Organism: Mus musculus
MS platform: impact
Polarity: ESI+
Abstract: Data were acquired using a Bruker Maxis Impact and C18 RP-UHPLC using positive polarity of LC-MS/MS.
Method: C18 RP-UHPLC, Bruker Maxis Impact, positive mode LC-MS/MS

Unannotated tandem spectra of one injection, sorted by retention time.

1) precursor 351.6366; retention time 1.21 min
86.0957 9.1 / 91.0527 5.4 / 119.0497 8.0 /
136.0760 100.0 / 196.0388 5.3 / 214.0515 6.9 /
249.1564 10.2 / 260.0578 13.6 / 321.1210 6.0 /
325.0839 11.6

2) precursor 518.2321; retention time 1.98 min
104.0524 36.3 / 116.0710 30.5 / 129.0979 5.3 /
155.0836 8.9 / 173.0937 41.7 / 174.0939 6.8 /
175.0918 11.5 / 183.0777 13.2 / 187.1093 23.9 /
201.0877 100.0 / 202.0906 14.8 / 203.0869 15.7 /
238.1187 7.0 / 272.1278 4.8 / 302.1225 4.7 /
304.1383 5.1 / 314.1210 19.8 / 332.1274 36.0 /
333.1391 5.9 / 403.1658 8.3

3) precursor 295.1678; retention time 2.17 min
91.0544 12.4 / 119.0497 18.4 / 136.0763 100.0 /
137.0794 6.9

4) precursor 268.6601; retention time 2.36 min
84.0455 8.7 / 84.0810 43.3 / 86.0971 17.6 /
120.0815 18.7 / 127.0848 4.1 / 129.1026 100.0 /
130.1063 4.3 / 144.1037 5.0

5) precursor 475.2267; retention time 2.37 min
70.0657 9.6 / 150.0592 18.8 / 183.1139 8.9 /
199.1094 97.9 / 200.1123 11.8 / 201.1248 25.0 /
202.1278 4.1 / 227.1044 100.0 / 228.1077 13.1 /
229.1180 7.2 / 249.1292 12.1 / 326.1745 14.2 /
475.2268 7.4

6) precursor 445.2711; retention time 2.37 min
84.0816 11.8 / 129.1027 100.0 / 132.1011 6.0 /
136.0755 77.5 / 137.0786 14.0 / 141.1031 22.1 /
169.0983 37.4 / 172.1089 21.3 / 189.1390 6.0 /
200.1424 17.3 / 201.1225 15.1 / 207.1142 16.7 /
219.1343 8.6 / 229.1183 6.4 / 240.1351 33.5 /
242.1516 5.7 / 271.1801 10.3 / 288.2069 7.0 /
311.2106 5.7 / 342.2192 5.7 / 359.2408 7.6 /
430.2816 13.5

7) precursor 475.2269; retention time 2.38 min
70.0655 18.2 / 150.0593 19.7 / 183.1140 9.4 /
199.1094 100.0 / 200.1122 11.7 / 201.1248 27.9 /
227.1047 95.4 / 228.1066 13.2 / 229.1192 6.8 /
249.1281 10.8 / 326.1737 13.5 / 475.2266 7.4

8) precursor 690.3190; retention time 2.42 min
171.0772 16.6 / 182.0460 40.8 / 183.1505 100.0 /
184.1541 10.3 / 200.1042 21.8 / 201.0891 16.9 /
211.1465 26.1 / 218.1149 40.9 / 228.1714 8.1 /
246.0464 15.5 / 263.0718 79.9 / 264.0747 13.6 /
339.2062 45.0 / 340.2115 8.9 / 360.1267 13.6 /
411.2277 12.4 / 428.2544 88.4 / 429.2564 22.0 /
445.2174 33.5 / 473.2122 40.9 / 601.2732 9.9 /
690.3182 12.1

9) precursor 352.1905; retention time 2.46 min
86.0969 49.0 / 119.0490 6.6 / 123.0441 9.5 /
136.0762 100.0 / 137.0797 8.6 / 143.1184 11.2 /
147.0453 6.9 / 165.0557 58.6 / 166.0596 4.5 /
171.1138 7.6 / 182.0829 87.9 / 183.0844 5.8 /
193.0990 35.8 / 239.1048 34.2

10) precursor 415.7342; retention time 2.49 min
70.0657 21.9 / 72.0812 10.2 / 115.0872 12.4 /
136.0765 37.4 / 143.1188 50.5 / 158.0934 8.3 /
175.1205 44.2 / 198.1255 12.3 / 226.1207 27.2 /
233.1307 56.0 / 234.1338 8.3 / 243.1473 7.9 /
261.1259 11.4 / 268.1428 13.6 / 269.1282 12.2 /
286.1540 25.4 / 303.1812 11.9 / 366.1811 11.5 /
383.2084 41.7 / 384.2109 9.4 / 400.2348 100.0 /
401.2373 21.3

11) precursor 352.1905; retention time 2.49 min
86.0970 43.0 / 119.0497 6.2 / 123.0451 9.8 /
136.0764 100.0 / 137.0798 6.9 / 143.1193 7.6 /
147.0443 7.7 / 165.0557 54.5 / 166.0592 4.4 /
171.1157 4.5 / 182.0827 71.5 / 183.0844 5.5 /
193.0988 29.0 / 239.1047 23.5

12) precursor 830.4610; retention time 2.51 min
143.1201 0.6 / 175.1213 2.6 / 226.1220 2.1 /
233.1316 1.5 / 243.1478 0.9 / 261.1254 1.3 /
268.1676 1.5 / 286.1545 0.9 / 340.2010 1.1 /
358.2149 0.5 / 366.1800 0.7 / 383.2077 12.9 /
384.2098 2.1 / 400.2339 3.2 / 546.2750 0.7 /
643.3253 3.0 / 644.3270 1.2 / 660.3511 2.0 /
661.3571 1.0 / 813.4404 0.7 / 830.4606 100.0

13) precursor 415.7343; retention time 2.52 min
70.0657 27.3 / 72.0812 13.2 / 115.0873 16.0 /
116.0712 9.5 / 136.0764 42.6 / 143.1186 51.7 /
158.0933 10.0 / 175.1207 50.0 / 198.1258 15.0 /
226.1207 31.7 / 227.1067 9.3 / 233.1306 58.7 /
234.1333 10.4 / 261.1261 13.1 / 268.1433 16.4 /
269.1280 14.3 / 286.1538 27.5 / 303.1802 13.3 /
366.1826 12.0 / 383.2081 43.4 / 400.2351 100.0 /
401.2375 20.1

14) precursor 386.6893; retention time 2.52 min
70.0659 7.1 / 115.0871 5.3 / 119.0497 8.9 /
123.0448 9.0 / 136.0764 73.1 / 137.0795 6.1 /
147.0454 5.1 / 157.0986 8.7 / 165.0560 18.8 /
182.0832 9.2 / 185.0969 9.8 / 202.1205 4.2 /
209.1054 11.8 / 227.1160 100.0 / 228.1184 10.2 /
244.1427 60.6 / 245.1463 7.7 / 379.2129 28.5 /
380.2157 5.5

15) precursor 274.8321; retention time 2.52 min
84.0811 32.1 / 86.0972 5.9 / 103.0549 30.0 /
115.0509 4.8 / 120.0814 100.0 / 121.0844 7.8 /
129.1031 49.0 / 130.1058 4.6 / 144.1026 25.8 /
157.0618 5.2 / 161.1296 8.8 / 209.0932 6.3 /
226.1200 7.6 / 232.1665 10.0

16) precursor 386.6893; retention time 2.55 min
70.0658 7.1 / 91.0551 4.3 / 112.0873 4.1 /
115.0873 5.9 / 119.0499 9.3 / 123.0442 8.5 /
136.0763 77.5 / 137.0793 6.9 / 147.0450 6.1 /
157.0980 8.5 / 165.0556 19.4 / 182.0835 8.2 /
185.0966 10.2 / 209.1050 13.7 / 227.1157 100.0 /
228.1174 11.5 / 244.1425 55.9 / 245.1456 6.5 /
379.2126 27.3 / 380.2160 5.8

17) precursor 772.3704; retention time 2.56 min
115.0875 1.4 / 136.0782 1.5 / 185.0941 4.2 /
203.1048 1.3 / 227.1151 10.1 / 228.1179 1.3 /
244.1426 7.0 / 348.1556 1.4 / 366.1690 13.7 /
367.1748 2.8 / 379.2112 3.2 / 388.1828 1.8 /
390.1828 3.7 / 391.1819 1.3 / 407.2094 4.7 /
529.2253 1.4 / 591.3022 1.3 / 609.3079 6.9 /
610.3090 1.6 / 755.3604 1.2 / 769.3527 1.6 /
772.3696 100.0

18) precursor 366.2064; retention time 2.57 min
86.0968 68.2 / 119.0496 5.3 / 123.0445 9.2 /
136.0764 77.3 / 137.0799 5.6 / 147.0449 6.8 /
157.1344 42.2 / 165.0560 55.4 / 166.0590 4.3 /
182.0825 100.0 / 183.0856 8.8 / 185.1299 10.0 /
207.1140 6.8 / 253.1205 22.2

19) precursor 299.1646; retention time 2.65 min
70.0656 4.7 / 103.0548 16.0 / 112.0875 7.5 /
120.0814 100.0 / 121.0847 8.2 / 157.1095 7.1 /
166.0879 4.3 / 185.1049 4.9 / 228.1046 4.8 /
245.1309 4.2 / 287.1532 21.0

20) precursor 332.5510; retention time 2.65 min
70.0658 20.0 / 84.0448 7.4 / 84.0816 24.8 /
115.0871 15.0 / 129.1029 100.0 / 130.0863 13.1 /
147.1142 9.5 / 181.1355 10.0 / 198.1259 20.2 /
210.1624 11.9 / 216.1360 28.7 / 226.1209 12.7 /
239.1518 7.3 / 254.1532 16.0 / 256.1680 14.1 /
257.1644 23.3 / 258.1472 29.1 / 267.1733 7.3 /
270.1832 10.1 / 275.1730 7.6 / 297.1945 15.8 /
315.2060 20.5

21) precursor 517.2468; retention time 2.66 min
70.0657 19.1 / 145.0623 17.1 / 157.0980 46.5 /
159.0918 23.0 / 167.0843 22.5 / 185.0936 37.7 /
188.0720 84.6 / 189.0761 13.3 / 196.1071 7.4 /
205.0994 63.9 / 206.1022 12.6 / 216.0992 15.1 /
224.1066 65.1 / 225.1083 10.2 / 242.1162 100.0 /
243.1165 17.5 / 276.1352 32.3 / 277.1264 8.2 /
285.1575 50.3 / 313.1544 46.5 / 314.1569 9.6 /
517.2472 39.7

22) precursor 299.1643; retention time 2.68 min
70.0658 5.0 / 103.0547 17.7 / 112.0874 7.6 /
120.0815 100.0 / 121.0845 8.4 / 157.1097 6.1 /
166.0877 4.1 / 185.1049 4.1 / 228.1045 4.6 /
287.1536 16.9

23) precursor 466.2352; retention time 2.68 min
86.0969 18.5 / 87.0557 9.3 / 136.0765 25.6 /
143.1188 100.0 / 144.1221 8.2 / 165.0558 17.2 /
171.1144 31.0 / 182.0829 15.2 / 191.0834 6.5 /
216.0674 33.3 / 217.0709 4.8 / 233.0941 6.5 /
237.0892 30.8 / 238.0921 4.3 / 250.1216 9.5 /
251.1068 4.1 / 261.0890 4.4 / 262.0736 34.5 /
263.0777 5.3 / 279.1003 20.7 / 286.1429 9.1 /
296.1272 11.3

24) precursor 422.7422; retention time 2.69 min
70.0658 16.7 / 115.0871 10.0 / 130.0867 12.3 /
136.0762 31.2 / 143.1189 39.5 / 172.1098 8.1 /
189.1357 8.2 / 198.1261 11.4 / 226.1207 21.0 /
233.1307 50.3 / 234.1337 8.3 / 241.1204 8.8 /
261.1264 10.1 / 282.1594 17.7 / 283.1437 14.1 /
300.1701 22.9 / 317.1967 10.4 / 380.1978 12.3 /
397.2239 41.9 / 398.2269 8.6 / 414.2510 100.0 /
415.2535 21.4

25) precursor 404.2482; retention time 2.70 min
70.0659 17.7 / 84.0814 19.9 / 86.0973 11.7 /
105.0663 26.1 / 115.0873 20.5 / 129.1028 100.0 /
130.0872 11.7 / 147.1141 10.5 / 169.1348 17.2 /
181.0625 10.8 / 198.1255 27.5 / 216.1001 30.6 /
216.1360 34.2 / 226.1206 34.6 / 240.1365 8.5 /
257.1640 31.2 / 258.1474 43.2 / 275.1744 16.8 /
303.1338 8.6 / 337.1905 14.5 / 372.2286 47.6 /
373.2305 9.2

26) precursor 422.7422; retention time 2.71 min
70.0656 21.9 / 115.0871 11.0 / 130.0863 14.1 /
136.0761 40.8 / 143.1190 45.5 / 172.1095 8.3 /
189.1361 10.3 / 198.1252 13.3 / 226.1203 24.3 /
233.1304 56.3 / 234.1342 10.1 / 241.1196 13.0 /
261.1264 10.6 / 282.1588 22.7 / 283.1444 16.6 /
300.1689 27.8 / 317.1970 13.3 / 380.1974 14.7 /
397.2239 46.2 / 398.2263 10.8 / 414.2500 100.0 /
415.2528 22.9

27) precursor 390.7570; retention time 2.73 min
70.0656 13.2 / 72.0814 9.2 / 86.0969 19.5 /
115.0871 20.5 / 129.1027 18.2 / 130.0871 8.5 /
147.1135 10.8 / 169.1348 44.5 / 185.1664 37.7 /
197.1303 13.7 / 198.1257 27.5 / 226.1207 57.1 /
227.1220 7.3 / 239.1534 8.2 / 240.1371 9.1 /
244.1319 7.1 / 257.1635 32.5 / 258.1476 50.5 /
275.1737 24.8 / 337.1908 18.7 / 372.2282 100.0 /
373.2307 20.5

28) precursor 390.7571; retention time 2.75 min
70.0656 23.6 / 72.0815 18.2 / 86.0970 32.8 /
115.0873 31.8 / 129.1028 28.5 / 130.0871 12.6 /
147.1138 15.9 / 169.1351 56.7 / 185.1666 41.1 /
197.1303 15.7 / 198.1260 38.3 / 226.1209 61.5 /
239.1527 11.6 / 240.1369 13.0 / 244.1318 8.3 /
257.1635 46.4 / 258.1479 68.6 / 259.1504 9.2 /
275.1739 28.2 / 337.1908 23.8 / 372.2284 100.0 /
373.2314 18.9

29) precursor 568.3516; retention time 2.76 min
115.0883 8.9 / 129.1034 7.8 / 147.1132 4.5 /
169.1334 12.6 / 197.1312 8.4 / 198.1254 9.2 /
226.1207 32.5 / 227.1218 5.1 / 244.1306 5.6 /
257.1613 9.3 / 258.1468 15.4 / 275.1741 11.6 /
337.1884 8.7 / 354.2163 4.2 / 372.2286 100.0 /
373.2322 18.9 / 471.2975 5.4 / 568.3521 24.7

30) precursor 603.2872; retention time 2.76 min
70.0656 6.7 / 130.0505 12.3 / 147.0772 54.3 /
171.0777 18.1 / 183.1509 100.0 / 184.1541 12.0 /
211.1461 51.7 / 212.1487 6.6 / 219.0821 32.3 /
247.0771 27.9 / 260.1634 33.1 / 261.1659 4.5 /
344.1310 25.8 / 345.1347 4.4 / 357.2173 98.3 /
358.2200 20.5 / 457.2170 4.0

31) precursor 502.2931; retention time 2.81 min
84.0449 11.1 / 86.0970 22.4 / 101.0714 16.6 /
102.0556 12.7 / 129.0664 14.6 / 132.1027 23.8 /
147.0771 8.2 / 197.1303 36.5 / 198.1321 4.7 /
212.1049 6.4 / 215.1413 48.9 / 216.1441 6.3 /
225.1257 5.0 / 240.1003 25.2 / 242.1524 85.4 /
243.1369 100.0 / 244.1399 14.3 / 258.1110 10.6 /
260.1633 26.5 / 354.1701 11.1 / 371.1968 15.3 /
372.1831 8.5

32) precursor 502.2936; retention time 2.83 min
84.0449 15.3 / 86.0970 30.1 / 101.0716 19.3 /
102.0554 16.1 / 129.0667 18.1 / 132.1028 28.0 /
147.0773 10.1 / 197.1305 41.4 / 198.1327 5.1 /
212.1047 7.4 / 215.1412 49.0 / 216.1440 6.6 /
225.1261 5.2 / 240.1005 23.7 / 242.1526 87.8 /
243.1371 100.0 / 244.1402 13.5 / 258.1111 10.9 /
260.1633 23.4 / 354.1707 10.5 / 371.1970 12.8 /
372.1844 7.7

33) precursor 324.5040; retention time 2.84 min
103.0549 6.8 / 110.0719 100.0 / 111.0747 6.6 /
120.0814 56.7 / 121.0845 5.1 / 162.1036 8.7 /
166.0629 12.0 / 166.0864 7.0 / 207.1259 35.5 /
208.1280 4.1 / 217.1105 14.0 / 235.1215 48.0 /
236.1246 6.1

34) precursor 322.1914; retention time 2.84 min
70.0655 5.6 / 86.0971 4.4 / 93.0455 4.6 /
103.0547 11.4 / 110.0718 100.0 / 111.0738 4.3 /
120.0815 67.9 / 121.0848 5.3 / 162.1037 9.0 /
166.0628 10.8 / 166.0872 7.0 / 207.1260 31.1 /
217.1104 13.5 / 235.1212 41.6 / 236.1244 4.0

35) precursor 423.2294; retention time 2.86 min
119.0500 5.9 / 132.1029 6.5 / 136.0767 100.0 /
137.0800 10.2 / 147.0451 7.1 / 181.0990 23.5 /
197.1307 9.0 / 202.0886 5.3 / 242.1527 18.0 /
243.1374 10.5 / 258.0791 4.1

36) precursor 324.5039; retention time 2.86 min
70.0661 7.4 / 84.0817 7.7 / 86.0970 8.6 /
103.0552 7.9 / 110.0718 100.0 / 111.0744 5.6 /
120.0814 58.9 / 121.0848 4.7 / 129.1030 32.6 /
136.0763 29.6 / 162.1042 9.6 / 166.0623 9.9 /
166.0876 9.0 / 175.1206 12.4 / 207.1257 32.0 /
217.1102 14.3 / 230.1525 9.2 / 233.1314 6.9 /
235.1218 48.5 / 236.1244 4.8 / 256.1685 6.7 /
274.1906 8.6

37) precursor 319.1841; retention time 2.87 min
84.0817 10.4 / 103.0546 10.9 / 120.0814 100.0 /
121.0846 8.2 / 129.1031 31.6 / 130.1051 4.7 /
147.1132 5.8 / 209.0951 5.1 / 226.1204 7.4 /
244.1330 4.9

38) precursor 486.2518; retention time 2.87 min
84.0810 12.1 / 110.0715 16.1 / 129.1032 100.0 /
130.1052 7.3 / 136.0763 13.3 / 158.0930 6.3 /
175.1205 18.9 / 185.1667 6.4 / 207.1259 9.2 /
230.1521 24.0 / 233.1314 26.1 / 235.1207 21.3 /
235.1442 9.0 / 256.1683 10.7 / 257.1648 12.1 /
261.1262 26.7 / 274.1892 6.0 / 311.2108 7.8 /
329.2232 18.7 / 354.1706 8.7 / 360.1961 7.4 /
420.2273 8.1

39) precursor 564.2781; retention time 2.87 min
70.0656 16.0 / 86.0967 48.0 / 110.0716 31.6 /
129.1031 28.2 / 130.0870 21.2 / 147.1140 30.8 /
167.0824 12.8 / 184.1095 11.0 / 185.1664 100.0 /
186.1692 11.7 / 212.1050 21.1 / 213.1612 24.0 /
227.1156 11.3 / 278.1543 17.0 / 281.1251 10.0 /
365.1898 19.5 / 460.8986 9.0 / 493.5587 36.7 /
493.8929 32.5 / 494.2253 16.5 / 494.7469 9.3 /
502.2524 12.8

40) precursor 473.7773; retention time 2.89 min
119.0499 6.7 / 129.1031 21.4 / 132.1025 10.0 /
136.0765 100.0 / 137.0795 9.8 / 147.0453 8.4 /
169.1348 18.8 / 181.0988 18.8 / 197.1304 11.3 /
203.1409 7.1 / 239.1532 9.9 / 240.1372 11.5 /
268.1693 8.2 / 292.1319 8.0 / 399.2650 8.3

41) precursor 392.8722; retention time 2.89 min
70.0659 14.3 / 84.0812 20.7 / 102.0558 9.1 /
110.0718 100.0 / 120.0812 13.0 / 129.1030 85.9 /
136.0767 19.4 / 155.0940 10.3 / 217.1355 12.9 /
226.1305 9.9 / 226.1570 26.9 / 240.1314 9.4 /
241.1318 21.8 / 258.1575 10.9 / 266.1633 18.9 /
269.1279 8.7 / 274.1568 9.7 / 286.1537 18.2 /
310.1793 23.6 / 341.1859 9.6 / 371.2443 17.0 /
377.1972 21.6

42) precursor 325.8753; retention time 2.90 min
70.0662 17.0 / 84.0811 23.9 / 86.0971 12.0 /
110.0716 36.1 / 119.0498 9.4 / 120.0818 23.8 /
129.1028 100.0 / 130.1028 8.4 / 136.0762 78.6 /
158.0941 11.3 / 175.1205 29.7 / 207.1265 11.2 /
210.1620 8.4 / 212.1409 8.1 / 230.1523 17.9 /
233.1310 14.3 / 235.1225 18.6 / 235.1458 11.1 /
244.1690 9.2 / 256.1683 8.5 / 257.1642 9.5 /
274.1912 13.5

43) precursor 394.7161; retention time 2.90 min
70.0657 14.5 / 84.0814 21.3 / 102.0554 7.7 /
110.0720 100.0 / 120.0815 12.8 / 129.1031 80.5 /
136.0768 18.5 / 155.0940 9.9 / 217.1356 13.0 /
226.1303 8.8 / 226.1578 23.9 / 240.1325 8.4 /
241.1318 13.9 / 248.1539 9.4 / 266.1642 17.4 /
274.1573 8.1 / 286.1538 11.6 / 310.1797 21.4 /
313.1903 7.9 / 341.1866 9.2 / 371.2450 10.0 /
377.1980 20.6

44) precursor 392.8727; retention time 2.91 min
70.0656 15.7 / 84.0813 21.9 / 110.0720 100.0 /
111.0746 7.1 / 120.0815 13.0 / 129.1031 80.9 /
136.0768 17.1 / 155.0940 9.7 / 165.0558 6.7 /
168.1151 7.6 / 182.1128 7.0 / 217.1358 12.3 /
226.1315 8.7 / 226.1573 22.0 / 240.1315 9.0 /
248.1532 8.7 / 266.1639 17.7 / 274.1560 7.8 /
310.1793 19.7 / 313.1898 7.1 / 341.1862 8.6 /
377.1978 18.3

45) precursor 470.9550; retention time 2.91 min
70.0657 6.6 / 84.0814 7.5 / 86.0971 16.9 /
105.0666 8.9 / 115.0875 10.2 / 129.1033 43.5 /
147.1139 7.5 / 169.1351 14.0 / 173.1303 100.0 /
174.1332 10.5 / 198.1258 20.7 / 201.1256 15.2 /
216.1003 22.8 / 216.1366 22.2 / 226.1210 35.4 /
257.1640 17.8 / 258.1481 27.2 / 275.1743 14.3 /
303.1332 8.8 / 337.1913 15.4 / 372.2288 78.6 /
373.2313 17.4

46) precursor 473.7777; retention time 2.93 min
70.0656 7.5 / 84.0814 9.2 / 86.0971 21.6 /
105.0667 10.4 / 115.0873 11.8 / 129.1033 45.3 /
147.1138 7.7 / 169.1353 13.0 / 173.1302 100.0 /
174.1331 10.7 / 198.1263 21.0 / 201.1256 15.7 /
216.1004 26.0 / 216.1367 23.6 / 226.1211 34.6 /
257.1640 18.6 / 258.1483 30.2 / 275.1748 15.9 /
303.1333 9.2 / 337.1911 16.6 / 372.2290 72.0 /
373.2317 16.8

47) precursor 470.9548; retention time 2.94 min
70.0659 9.3 / 84.0814 11.0 / 86.0971 22.6 /
105.0664 11.5 / 115.0874 12.5 / 129.1032 48.8 /
147.1140 8.3 / 169.1353 13.0 / 173.1304 100.0 /
174.1331 10.9 / 198.1262 20.5 / 201.1258 14.9 /
216.1006 25.3 / 216.1368 24.7 / 226.1213 35.1 /
257.1641 19.3 / 258.1483 30.4 / 275.1745 15.5 /
303.1335 8.9 / 337.1911 17.3 / 372.2292 69.7 /
373.2318 15.2

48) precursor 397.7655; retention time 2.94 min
70.0656 19.7 / 72.0815 14.7 / 86.0969 30.4 /
115.0874 34.7 / 129.1028 20.0 / 144.1028 26.8 /
161.1296 24.9 / 169.1349 56.3 / 171.1148 12.5 /
185.1665 43.5 / 197.1304 16.7 / 198.1260 42.5 /
226.1209 69.0 / 227.1240 8.9 / 271.1800 56.2 /
272.1639 83.2 / 273.1675 12.0 / 289.1906 25.4 /
300.1601 9.3 / 351.2073 28.0 / 386.2449 100.0 /
387.2476 17.5

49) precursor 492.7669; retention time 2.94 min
70.0656 15.5 / 72.0811 25.5 / 86.0972 35.4 /
112.0875 14.3 / 136.0769 87.4 / 155.1200 15.0 /
157.0991 20.6 / 165.0556 22.3 / 182.0824 30.2 /
185.0945 37.0 / 185.1665 81.3 / 202.1215 17.4 /
213.1608 17.5 / 227.1169 100.0 / 244.1443 40.9 /
265.0893 48.7 / 269.1165 22.5 / 357.2289 45.6 /
366.1701 54.7 / 367.1764 13.8 / 379.2129 21.8 /
456.2985 30.3

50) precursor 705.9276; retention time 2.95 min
115.0869 5.7 / 129.1036 9.2 / 147.1142 8.3 /
173.1300 43.5 / 198.1259 10.1 / 201.1258 21.3 /
216.1005 9.0 / 216.1363 7.6 / 226.1209 34.4 /
257.1636 8.8 / 258.1480 15.2 / 275.1748 12.4 /
288.1577 5.7 / 337.1918 12.9 / 372.2290 99.3 /
373.2322 21.8 / 503.2514 6.0 / 568.3522 14.0 /
605.8700 7.8 / 606.3711 7.0 / 681.4376 6.1 /
705.9277 100.0

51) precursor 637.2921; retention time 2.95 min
70.0659 5.3 / 141.1036 4.5 / 157.0985 15.7 /
166.0882 4.4 / 169.0984 5.7 / 171.0782 4.1 /
185.0939 33.5 / 189.0888 10.5 / 217.0846 39.2 /
218.0871 4.3 / 253.1214 25.2 / 256.1322 4.5 /
288.1220 14.0 / 312.1229 5.8 / 332.1648 4.9 /
350.1756 100.0 / 351.1785 21.3 / 385.1769 4.0 /
421.2136 13.4 / 637.2906 5.0

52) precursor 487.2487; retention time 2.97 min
119.0500 7.9 / 120.0816 5.4 / 129.1032 13.4 /
136.0766 100.0 / 137.0800 9.6 / 147.0452 10.2 /
165.0557 5.0 / 181.0993 13.8 / 182.0833 6.5 /
198.1261 4.5 / 226.1208 11.4 / 239.1528 6.3 /
240.1373 7.3 / 247.1103 4.2 / 292.1327 12.4 /
293.1176 6.3 / 390.1709 12.3 / 404.2337 5.8 /
407.1970 12.2

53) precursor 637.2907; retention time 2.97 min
70.0658 4.8 / 141.1036 5.7 / 157.0982 19.2 /
166.0881 5.3 / 169.0988 5.6 / 171.0781 4.5 /
185.0942 37.7 / 189.0894 13.1 / 217.0842 46.5 /
218.0874 4.7 / 253.1212 31.5 / 256.1317 4.8 /
288.1232 17.7 / 312.1226 7.3 / 332.1649 5.9 /
350.1747 100.0 / 351.1784 21.6 / 385.1773 4.8 /
421.2134 17.0 / 637.2921 4.2

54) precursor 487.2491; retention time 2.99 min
91.0551 4.6 / 119.0497 9.4 / 120.0815 5.6 /
129.1031 13.6 / 136.0767 100.0 / 137.0799 9.2 /
147.0453 10.9 / 165.0562 5.2 / 181.0989 13.0 /
182.0829 5.8 / 198.1257 4.1 / 226.1212 11.1 /
239.1529 6.3 / 240.1377 6.5 / 247.1107 4.5 /
292.1334 12.2 / 293.1194 6.2 / 390.1708 10.7 /
404.2343 5.8 / 407.1977 11.5

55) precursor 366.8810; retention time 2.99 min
70.0658 13.9 / 84.0813 27.2 / 86.0971 9.1 /
104.0536 8.3 / 125.0715 23.9 / 127.0872 21.3 /
129.1027 100.0 / 130.0664 16.5 / 130.0878 10.8 /
136.0760 8.8 / 147.1135 14.9 / 159.0928 40.4 /
170.0610 8.3 / 181.0980 14.2 / 208.1104 10.2 /
244.1676 28.7 / 256.1475 47.1 / 257.1497 8.4 /
272.1797 18.2 / 284.1421 45.2 / 354.2192 12.9 /
355.2025 24.6

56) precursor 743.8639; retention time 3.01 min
86.0969 16.6 / 167.0830 14.3 / 183.1508 12.5 /
184.1097 22.9 / 203.0687 20.6 / 212.1052 90.1 /
213.1080 10.2 / 309.1591 7.7 / 316.1543 15.3 /
363.1923 7.4 / 422.2445 6.7 / 477.2360 10.0 /
480.7406 26.7 / 481.2422 15.3 / 537.7631 7.4 /
586.2902 100.0 / 586.7912 67.4 / 587.2926 23.9 /
642.8323 9.7 / 643.3337 6.9 / 693.3126 8.4 /
743.8632 11.4

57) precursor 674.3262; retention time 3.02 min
70.0657 8.9 / 171.0778 13.7 / 183.1511 74.7 /
184.1540 9.2 / 200.1051 46.4 / 201.0892 45.6 /
211.1463 41.6 / 218.1159 67.0 / 219.0821 30.9 /
228.1732 11.5 / 242.1524 9.3 / 247.0773 34.8 /
331.2015 10.0 / 339.2066 62.2 / 340.2087 12.9 /
344.1317 46.4 / 345.1345 8.3 / 411.2289 13.7 /
428.2557 100.0 / 429.2585 23.8 / 457.2170 11.9 /
585.2772 7.3

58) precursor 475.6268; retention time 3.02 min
84.0811 8.4 / 86.0972 20.5 / 105.0661 10.5 /
115.0870 12.0 / 129.1029 40.2 / 144.1032 13.8 /
161.1299 10.7 / 169.1350 12.6 / 173.1300 100.0 /
174.1334 11.0 / 198.1261 21.1 / 201.1254 14.8 /
216.1001 24.4 / 216.1365 22.6 / 226.1209 36.6 /
271.1792 21.2 / 272.1638 32.7 / 289.1903 13.4 /
303.1330 8.9 / 351.2068 16.9 / 386.2447 66.0 /
387.2478 14.1

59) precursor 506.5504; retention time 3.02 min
70.0658 30.7 / 105.0664 23.7 / 115.0873 32.6 /
129.1030 79.0 / 169.1350 19.3 / 175.1208 44.8 /
198.1259 42.7 / 216.1005 45.5 / 216.1367 44.2 /
226.1208 70.4 / 233.1314 21.3 / 239.1520 20.3 /
240.1382 20.6 / 243.1472 14.3 / 286.1534 23.8 /
354.2173 19.2 / 356.1969 15.3 / 383.2086 58.7 /
384.2127 14.7 / 400.2355 100.0 / 401.2371 20.6 /
425.2561 24.4

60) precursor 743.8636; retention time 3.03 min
86.0969 19.8 / 167.0826 17.0 / 175.0735 8.2 /
183.1511 15.0 / 184.1102 28.5 / 195.0787 7.6 /
203.0685 20.1 / 212.1049 98.0 / 213.1081 12.7 /
309.1583 8.0 / 316.1538 16.4 / 363.1904 8.2 /
477.2350 10.9 / 480.7397 32.2 / 481.2424 15.1 /
537.7630 7.1 / 586.2898 100.0 / 586.7913 62.6 /
587.2929 22.2 / 642.8354 7.5 / 693.3132 7.9 /
743.8643 8.8

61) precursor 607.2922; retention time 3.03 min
70.0668 6.3 / 86.0970 7.3 / 102.0553 7.1 /
110.0713 10.2 / 129.0671 6.7 / 129.1028 19.9 /
133.0615 9.9 / 147.1138 10.4 / 197.1307 16.2 /
212.1048 8.9 / 215.1417 100.0 / 216.1450 10.9 /
223.1563 6.9 / 225.1255 6.1 / 243.1369 33.5 /
244.0961 14.5 / 244.1407 5.8 / 365.1892 11.3 /
493.5600 12.8 / 493.8951 9.9 / 494.2287 5.9 /
502.2484 6.0

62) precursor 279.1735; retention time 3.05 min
86.0957 14.2 / 103.0550 11.5 / 120.0815 100.0 /
121.0834 6.7

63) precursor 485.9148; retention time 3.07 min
70.0656 11.2 / 84.0813 26.3 / 86.0974 6.5 /
119.0489 13.0 / 123.0449 11.4 / 129.1035 26.2 /
136.0764 100.0 / 137.0794 10.2 / 147.0450 7.1 /
165.0561 33.5 / 182.0831 38.7 / 193.0997 12.1 /
215.1420 10.8 / 239.1066 11.4 / 240.1374 8.7 /
356.1562 10.5 / 373.1792 16.1 / 444.2523 10.7 /
453.2160 7.5 / 470.2395 12.1 / 471.2451 8.1 /
472.2443 12.7
